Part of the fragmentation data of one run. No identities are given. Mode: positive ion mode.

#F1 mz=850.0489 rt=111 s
850.0599 66
808.9965 29
808.9409 20
808.1935 20
807.9861 100
807.8052 29
655.9551 18
489.2075 19
428.9948 20
411.9486 16

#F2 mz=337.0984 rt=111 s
337.1007 100
169.3458 4

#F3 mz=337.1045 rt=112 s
334.7162 54
157.0474 100

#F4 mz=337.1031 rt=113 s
337.1003 100
311.1622 5

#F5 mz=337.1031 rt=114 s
198.9517 100

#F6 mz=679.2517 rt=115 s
544.8688 10
477.1973 13
368.1272 13
366.1405 30
365.1323 100
338.1045 8
337.1021 51
324.9590 9
154.9452 7
122.0642 7

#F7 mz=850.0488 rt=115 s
808.9849 45
808.7783 20
808.0059 100
807.8030 21
796.0339 18
633.9576 19
563.8604 26
410.9816 29
349.9269 20
245.9473 21

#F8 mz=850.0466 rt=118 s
850.0425 72
808.9985 36
808.0062 100
807.9515 65
807.8003 24
675.9861 60
583.8199 24
563.9673 28
320.9361 26
227.9280 28

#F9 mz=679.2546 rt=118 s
368.1508 14
366.1369 20
366.1097 21
365.9989 10
365.1349 100
365.0821 26
338.0886 28
338.0587 11
337.1048 61
317.9336 19

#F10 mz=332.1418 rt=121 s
303.1155 18
203.0729 15
150.0706 33
149.0597 100

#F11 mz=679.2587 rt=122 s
509.1307 10
367.1468 9
366.1312 37
366.0637 17
365.1318 100
341.1465 8
338.1133 22
337.1006 73
303.0381 9
257.0670 12

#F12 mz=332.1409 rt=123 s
221.1986 16
150.0401 29
149.0580 100
149.0320 7

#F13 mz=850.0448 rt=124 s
850.0530 58
809.0141 43
808.0015 100
807.9550 80
675.9759 46
523.9738 24
451.9412 35
431.9414 24
359.9398 33
236.9527 28

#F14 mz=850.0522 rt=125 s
807.9922 100
807.8977 21
807.8033 13
676.0045 21
563.9409 15
440.0084 11
374.0072 14
328.9648 11
226.9733 13
174.0601 12

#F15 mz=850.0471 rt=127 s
850.0549 23
808.9472 12
807.9945 100
675.9854 29
532.1422 15
523.9467 15
431.9232 15
365.1297 23
291.0358 13
248.9221 14

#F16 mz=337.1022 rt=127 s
337.0994 100
334.2961 4
333.0533 3
273.7425 5
245.1774 4
169.0466 6

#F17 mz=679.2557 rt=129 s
367.1414 9
366.1503 10
366.1187 13
365.1354 100
365.0663 8
363.1009 8
338.1123 10
337.1008 27
337.0522 8
243.0968 7

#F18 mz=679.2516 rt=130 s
433.0776 4
397.2305 4
366.1454 17
366.1043 10
365.1363 100
365.0948 18
337.1032 28
336.9574 4
318.7122 5

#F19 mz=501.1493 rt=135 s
501.1494 100
499.1857 5
458.1412 13
408.1776 6
379.2301 4
358.0881 8
275.1982 9
261.0111 13

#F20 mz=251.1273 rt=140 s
251.1303 100
234.0584 5
207.1212 16

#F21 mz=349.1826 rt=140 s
349.1786 100
315.1282 16
313.2641 17
275.0860 19
243.0742 24
175.0951 14
131.0753 17
87.0450 19

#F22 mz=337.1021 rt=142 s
337.0975 100
331.1923 5
320.8369 5
319.2834 4
294.1073 6
278.7655 8
267.1093 5
243.0145 5
231.0322 5
190.7822 6

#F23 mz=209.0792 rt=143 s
209.0781 100
166.0488 10
149.1024 19
149.0609 6
131.9695 5
105.0360 23

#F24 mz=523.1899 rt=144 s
506.1395 11
338.1072 16
337.1017 100
266.0825 8
253.0793 12
223.0102 9
219.0738 10
199.0976 10
193.0531 11
172.1405 9

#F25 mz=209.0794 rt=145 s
209.0788 100
149.0591 20

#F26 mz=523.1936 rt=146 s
521.0633 9
508.2045 8
505.1438 7
409.1682 11
365.1538 7
365.0413 7
339.1466 9
338.1045 26
338.0193 7
337.0988 100

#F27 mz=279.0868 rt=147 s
279.0900 100
277.2281 11
277.0880 6
263.2133 4
243.1238 9
206.0389 9
204.0492 23
179.0052 8
124.0924 14
108.0447 11

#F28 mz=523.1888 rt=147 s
381.0479 36
365.1351 27
338.1126 32
337.1030 100
337.0418 31
336.1195 33
237.1102 32
186.9869 25
166.0891 27
128.0214 29

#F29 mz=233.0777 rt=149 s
233.0796 100
231.1973 9
215.0821 15

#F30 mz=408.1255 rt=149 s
390.2467 56
364.0826 43
349.1855 100
343.1078 73
269.1148 57
268.0691 41
250.1113 51
177.0473 73
127.0358 57
106.0268 39

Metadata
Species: Homo sapiens
Instrument: maXis
Material: skin swab
Treatment: decomposition of donor body outdoors
Clinical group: deceased
Method: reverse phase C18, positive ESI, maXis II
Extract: 80% methanol
Dataset: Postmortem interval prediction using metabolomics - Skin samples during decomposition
